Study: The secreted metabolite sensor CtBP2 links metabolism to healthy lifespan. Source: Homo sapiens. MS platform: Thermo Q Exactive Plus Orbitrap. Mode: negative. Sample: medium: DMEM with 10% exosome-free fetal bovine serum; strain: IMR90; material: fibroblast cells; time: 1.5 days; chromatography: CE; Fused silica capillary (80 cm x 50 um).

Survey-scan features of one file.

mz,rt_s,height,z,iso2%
365.124,401,1.5e4,-,-
791.278,401,1.4e4,1,-
793.257,401,1.2e4,1,-
1025.187,401,1.2e4,1,-
731.256,401,1.2e4,1,-
695.155,401,8.7e3,-,-
827.244,401,8.7e3,-,-
683.009,401,7.6e3,-,-
704.199,401,7.3e3,-,-
539.089,401,7.1e3,-,-
785.694,401,6.6e3,2,-
737.700,401,6.2e3,-,-
834.683,401,5.7e3,-,-
835.677,401,5.5e3,-,-
557.100,401,5.2e3,-,-
603.622,401,5.1e3,-,-
338.067,402,1.6e4,-,-
228.064,402,5.5e3,-,-
378.012,402,1.0e5,-,-
155.002,402,1.1e4,-,-
256.094,402,7.5e3,-,-
213.149,402,5.3e3,-,-
660.058,402,5.2e3,-,-
416.615,403,1.4e4,2,-
682.212,403,1.0e4,-,-
855.009,403,7.7e3,-,-
584.235,403,6.9e3,-,-
96.968,403,6.3e3,-,-
401.169,403,4.3e4,1,-
499.145,403,3.4e4,1,-
597.123,403,1.5e4,-,-
76.970,403,1.4e4,-,-
247.093,403,1.0e4,-,-
671.942,403,7.6e3,-,-
237.113,403,6.8e3,-,-
260.088,403,6.2e3,-,-
695.099,403,5.9e3,-,-
219.087,403,5.0e3,-,-
834.238,403,5.0e3,1,-
878.166,403,4.9e3,-,-
316.080,404,1.5e5,1,1
292.923,404,3.9e4,-,-
146.082,404,2.7e4,1,-
414.057,404,2.5e4,1,-
88.040,404,7.2e3,-,-
191.067,404,6.5e3,-,-
175.072,404,5.6e3,-,-
199.170,404,1.9e5,1,-
437.213,404,4.2e4,1,-
535.190,404,2.3e4,1,-
685.095,404,1.4e4,1,-
783.073,404,9.6e3,-,-
390.900,404,8.6e3,-,-
839.125,404,6.4e3,-,-
881.051,404,5.7e3,-,-
281.099,404,5.0e3,-,-
489.142,405,4.2e4,1,-
587.119,405,3.5e4,1,-
525.186,405,8.7e3,-,-
992.180,405,8.0e3,-,-
306.066,405,3.1e4,-,-
894.203,405,1.2e4,1,-
696.029,405,6.1e3,-,-
908.093,405,5.6e3,-,-
227.104,406,5.8e3,-,-
796.226,406,1.8e4,-,-
962.657,406,1.2e4,2,-
704.560,406,6.9e3,-,-
272.089,407,1.5e5,1,1
920.244,407,9.3e4,1,12
682.014,407,5.3e4,1,-
1018.221,407,4.9e4,1,20
152.534,407,4.8e4,2,-
307.073,407,4.0e4,-,-
815.690,407,4.0e4,2,-
288.066,407,3.6e4,1,-
864.679,407,3.4e4,2,-
307.076,407,3.2e4,-,-
760.125,407,3.0e4,2,-
969.234,407,2.5e4,2,-
76.520,407,1.9e4,-,-
913.667,407,1.9e4,2,-
254.078,407,1.4e4,-,-
1018.723,407,1.2e4,-,-
711.637,407,1.0e4,-,-
920.745,407,8.5e3,-,-
733.118,407,7.0e3,-,-
128.035,407,6.5e3,-,-
1011.645,407,6.4e3,2,-
344.032,407,5.1e3,-,-
711.136,407,2.8e5,1,8
809.114,407,8.0e4,1,-
328.058,407,2.1e4,-,-
426.035,407,1.1e4,-,-
228.099,407,9.8e3,-,-
210.088,407,9.5e3,-,-
635.141,407,9.4e3,-,-
858.104,407,9.3e3,2,-
809.615,407,8.1e3,-,-
568.193,407,7.1e3,-,-
